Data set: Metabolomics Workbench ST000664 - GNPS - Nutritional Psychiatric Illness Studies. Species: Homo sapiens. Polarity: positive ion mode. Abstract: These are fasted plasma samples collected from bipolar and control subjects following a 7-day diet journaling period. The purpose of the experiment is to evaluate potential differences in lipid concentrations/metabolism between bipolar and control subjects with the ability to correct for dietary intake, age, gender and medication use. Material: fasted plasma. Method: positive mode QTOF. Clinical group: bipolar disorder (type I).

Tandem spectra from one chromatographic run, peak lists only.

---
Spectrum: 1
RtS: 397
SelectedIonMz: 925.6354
productMz: [184.073,731.603,925.631]
h: [16.4,100.0,19.9]

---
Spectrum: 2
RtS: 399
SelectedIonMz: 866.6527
productMz: [184.073,808.585]
h: [10.8,100.0]

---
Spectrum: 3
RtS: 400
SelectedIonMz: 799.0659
productMz: [184.073,185.076,217.016,411.052,605.074,768.593,769.576,769.612,796.579]
h: [100.0,7.0,4.7,6.9,4.7,15.3,4.8,4.1,9.1]

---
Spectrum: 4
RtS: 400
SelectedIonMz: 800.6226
productMz: [184.073,742.572]
h: [23.1,100.0]

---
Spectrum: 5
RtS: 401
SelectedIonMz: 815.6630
productMz: [184.073,185.079,630.553,632.502,756.498,757.618,797.656,811.596,815.661]
h: [41.4,1.7,1.8,2.7,13.4,25.4,5.1,4.2,100.0]

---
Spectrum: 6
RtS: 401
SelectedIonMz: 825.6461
productMz: [184.073,185.077,766.599,767.576]
h: [44.4,4.7,5.3,100.0]

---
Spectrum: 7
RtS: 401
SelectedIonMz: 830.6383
productMz: [184.073,772.584]
h: [16.0,100.0]

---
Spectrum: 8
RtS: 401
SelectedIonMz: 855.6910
productMz: [184.074,768.559,768.590,796.624,797.562,797.607,810.590,855.683]
h: [22.6,1.3,2.6,1.3,2.9,14.8,1.8,100.0]

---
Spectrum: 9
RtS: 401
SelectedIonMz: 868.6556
productMz: [184.073,810.598,868.651]
h: [11.5,100.0,17.9]

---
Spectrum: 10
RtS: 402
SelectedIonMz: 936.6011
productMz: [184.073,338.115,742.577,936.588]
h: [10.3,5.9,100.0,18.8]

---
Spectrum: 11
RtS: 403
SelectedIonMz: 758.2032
productMz: [184.074,185.077]
h: [100.0,8.6]

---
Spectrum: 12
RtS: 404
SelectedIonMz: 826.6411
productMz: [184.073,766.589,768.589,826.641]
h: [16.7,5.1,100.0,33.7]

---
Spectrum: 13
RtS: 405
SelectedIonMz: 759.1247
productMz: [184.074,185.077]
h: [100.0,13.9]

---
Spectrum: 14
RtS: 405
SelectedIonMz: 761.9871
productMz: [125.001,184.074,185.076,759.152]
h: [9.4,100.0,34.5,7.6]

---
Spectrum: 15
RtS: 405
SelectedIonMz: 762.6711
productMz: [125.000,184.074,185.076,186.078,760.147]
h: [7.5,100.0,54.0,33.3,15.9]

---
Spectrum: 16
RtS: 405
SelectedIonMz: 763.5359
productMz: [184.074,185.077,186.078,187.081,761.151]
h: [100.0,48.9,36.7,5.5,7.7]

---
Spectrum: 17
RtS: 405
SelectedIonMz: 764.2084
productMz: [184.074,185.077,186.078,187.082,579.534]
h: [100.0,42.9,36.3,5.6,30.7]

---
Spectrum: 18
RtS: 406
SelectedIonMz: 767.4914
productMz: [125.000,184.075,185.078,578.511,584.533,625.528,626.521,708.506,708.532,757.615,758.554,758.572,760.566,760.591]
h: [6.3,100.0,14.6,13.1,4.5,7.0,69.7,4.8,5.8,18.5,6.7,5.0,12.7,26.6]

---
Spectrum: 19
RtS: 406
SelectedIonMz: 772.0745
productMz: [184.074,185.076,599.508,600.501,723.495,724.495,760.585,761.583,762.593,772.076]
h: [81.9,8.7,10.5,8.3,13.9,14.5,94.6,100.0,8.2,14.9]

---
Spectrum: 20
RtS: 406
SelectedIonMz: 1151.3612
productMz: [184.073,723.506,760.584,761.595,782.565,783.573,1151.364]
h: [6.5,4.4,89.9,8.8,100.0,12.3,26.4]

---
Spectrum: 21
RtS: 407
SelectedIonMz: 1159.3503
productMz: [184.074,760.585,761.589,762.594,763.595,779.558,782.563,834.600,1159.346]
h: [4.9,34.0,40.9,28.5,9.8,2.9,2.9,4.0,100.0]

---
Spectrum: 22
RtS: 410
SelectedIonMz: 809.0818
productMz: [146.981,184.073,185.077,603.534,625.511,625.544,626.510,626.535,749.500,750.513,760.581,761.571,782.567,783.564,786.589,787.596,788.586,788.624,809.077]
h: [6.7,100.0,4.2,9.2,21.6,4.0,9.5,6.7,31.9,21.7,17.6,9.6,13.9,8.3,10.2,6.0,5.4,8.0,8.7]

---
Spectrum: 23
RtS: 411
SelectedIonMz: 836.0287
productMz: [125.000,184.074,185.076]
h: [4.5,100.0,16.3]

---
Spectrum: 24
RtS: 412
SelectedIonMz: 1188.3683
productMz: [184.075,744.581,745.600,746.623,760.604,761.597,768.594,770.600,771.614,782.584,786.592,786.647,787.578,787.610,788.613,808.585,810.595,811.592,812.607,832.581,834.574,1188.359]
h: [23.2,10.3,16.8,21.2,10.0,14.6,11.2,33.5,12.8,7.8,94.0,13.7,7.8,22.7,10.6,34.5,100.0,24.3,18.3,25.0,12.1,34.4]

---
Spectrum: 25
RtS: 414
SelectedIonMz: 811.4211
productMz: [125.000,184.073,184.963,185.076,525.371,808.998]
h: [9.5,100.0,6.5,34.2,4.5,18.5]

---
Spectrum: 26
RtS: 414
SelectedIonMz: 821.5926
productMz: [184.073,185.077,649.517,773.522,810.598,811.601]
h: [100.0,14.0,7.1,7.9,46.3,14.8]

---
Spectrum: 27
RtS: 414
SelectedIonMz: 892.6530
productMz: [184.071,652.535,793.572,810.575,834.598,834.647]
h: [9.4,4.4,4.4,8.0,100.0,7.6]

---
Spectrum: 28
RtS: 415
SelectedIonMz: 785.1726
productMz: [184.072,185.076,782.574,783.563]
h: [100.0,11.4,9.3,4.4]

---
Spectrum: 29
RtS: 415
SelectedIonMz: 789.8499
productMz: [184.074,185.076,186.078,187.080,787.074]
h: [100.0,49.1,35.3,5.6,8.8]

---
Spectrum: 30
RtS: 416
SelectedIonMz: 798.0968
productMz: [184.073,625.515,626.518,749.507,750.511,786.595,787.598,788.605,798.087]
h: [43.3,12.3,7.9,17.2,13.6,100.0,90.9,5.2,15.4]

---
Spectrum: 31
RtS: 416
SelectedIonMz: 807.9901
productMz: [184.073,185.076,625.516,749.501,786.595,787.601,788.602]
h: [58.7,6.9,8.1,10.8,80.5,100.0,36.1]

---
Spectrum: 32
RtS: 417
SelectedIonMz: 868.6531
productMz: [184.073,810.598,868.646]
h: [11.8,100.0,17.5]

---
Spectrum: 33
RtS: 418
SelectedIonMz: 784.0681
productMz: [184.073,185.077]
h: [100.0,6.4]

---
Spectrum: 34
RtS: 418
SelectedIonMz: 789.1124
productMz: [125.000,184.074,185.076,186.078]
h: [4.6,100.0,32.2,14.9]

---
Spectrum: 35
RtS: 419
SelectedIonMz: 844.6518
productMz: [184.074,786.598,844.651]
h: [12.0,100.0,14.3]

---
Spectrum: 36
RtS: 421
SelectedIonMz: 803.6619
productMz: [184.073,743.570,744.589,745.591,785.648,786.590,803.656]
h: [27.4,2.1,1.5,29.5,1.8,2.7,100.0]

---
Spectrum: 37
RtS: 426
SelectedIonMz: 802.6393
productMz: [184.073,744.587,802.629]
h: [26.1,100.0,85.8]

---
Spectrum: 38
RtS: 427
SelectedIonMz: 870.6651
productMz: [184.074,812.610,870.664]
h: [10.8,100.0,14.3]

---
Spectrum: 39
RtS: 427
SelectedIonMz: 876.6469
productMz: [184.073,812.609,818.600,876.660]
h: [11.8,19.5,100.0,17.7]

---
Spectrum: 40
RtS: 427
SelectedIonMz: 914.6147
productMz: [184.071,720.583,812.627,815.620,815.643,832.578,834.587,870.572]
h: [12.3,100.0,7.6,7.7,7.7,4.6,6.8,4.9]

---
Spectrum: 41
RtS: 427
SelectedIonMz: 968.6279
productMz: [184.076,774.600,968.623]
h: [11.5,100.0,34.2]

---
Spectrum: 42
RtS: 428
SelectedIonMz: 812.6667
productMz: [125.001,184.074,184.964,524.370,810.010]
h: [9.2,100.0,7.5,8.0,24.0]

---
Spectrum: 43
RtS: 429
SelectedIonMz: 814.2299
productMz: [184.074,185.077,186.078,812.012]
h: [100.0,23.5,6.2,4.5]

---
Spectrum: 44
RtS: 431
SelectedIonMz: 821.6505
productMz: [184.074,185.077,762.598,763.602,812.612,813.618]
h: [41.1,5.9,7.9,100.0,6.2,5.2]

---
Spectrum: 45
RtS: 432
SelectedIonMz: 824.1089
productMz: [184.073,185.076,765.608,812.616,813.618,824.103]
h: [100.0,6.9,6.8,22.5,21.2,7.5]

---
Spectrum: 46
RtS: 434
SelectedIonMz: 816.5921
productMz: [184.074,633.523,757.513,758.567,816.598]
h: [10.8,2.5,15.1,58.7,100.0]

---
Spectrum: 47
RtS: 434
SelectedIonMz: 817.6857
productMz: [184.073,759.557,759.635,817.678]
h: [27.3,4.4,100.0,30.4]

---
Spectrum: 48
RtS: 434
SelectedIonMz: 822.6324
productMz: [184.074,185.076,763.596,764.606,822.632]
h: [18.5,2.1,7.5,46.2,100.0]

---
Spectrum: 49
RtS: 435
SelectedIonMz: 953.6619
productMz: [184.074,759.634,953.663]
h: [15.8,100.0,20.8]

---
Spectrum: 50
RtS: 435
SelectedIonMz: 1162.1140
productMz: [610.587,781.623,782.573,1162.104]
h: [100.0,8.7,5.1,8.9]

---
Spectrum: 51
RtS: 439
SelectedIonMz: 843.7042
productMz: [184.074,785.651,843.703]
h: [19.7,100.0,13.2]

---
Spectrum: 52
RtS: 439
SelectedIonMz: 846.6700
productMz: [184.074,788.611,846.660]
h: [12.1,100.0,17.3]

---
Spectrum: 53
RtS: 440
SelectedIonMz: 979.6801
productMz: [184.074,785.650,979.677]
h: [14.8,100.0,18.9]

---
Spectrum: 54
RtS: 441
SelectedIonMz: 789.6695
productMz: [125.000,184.074,185.077,787.088]
h: [7.1,100.0,39.1,16.0]

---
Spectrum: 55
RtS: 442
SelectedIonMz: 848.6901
productMz: [184.074,789.614,790.621]
h: [16.7,14.1,100.0]

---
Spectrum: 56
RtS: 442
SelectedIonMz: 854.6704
productMz: [184.073,796.621,854.672]
h: [11.8,100.0,19.4]

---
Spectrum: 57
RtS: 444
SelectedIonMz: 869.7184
productMz: [184.073,811.666,869.715]
h: [17.9,100.0,15.3]

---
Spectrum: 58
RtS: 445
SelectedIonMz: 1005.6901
productMz: [184.073,811.588,811.665,1005.694]
h: [12.4,6.5,100.0,22.2]

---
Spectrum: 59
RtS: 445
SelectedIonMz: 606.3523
productMz: [214.166,215.144,216.147,223.052,224.055,241.063,244.176,271.206,272.209,279.115,280.118,297.125,298.128,335.178,336.181,343.085,344.089,361.095,438.129,494.192,550.255,604.381]
h: [7.7,16.7,13.8,39.5,21.3,11.4,7.6,32.1,43.6,100.0,87.0,18.3,14.8,64.1,83.0,14.7,12.7,9.1,8.2,23.3,33.6,9.4]

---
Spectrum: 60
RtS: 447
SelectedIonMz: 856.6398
productMz: [184.073,796.619,798.629,856.641]
h: [15.8,2.3,51.7,100.0]
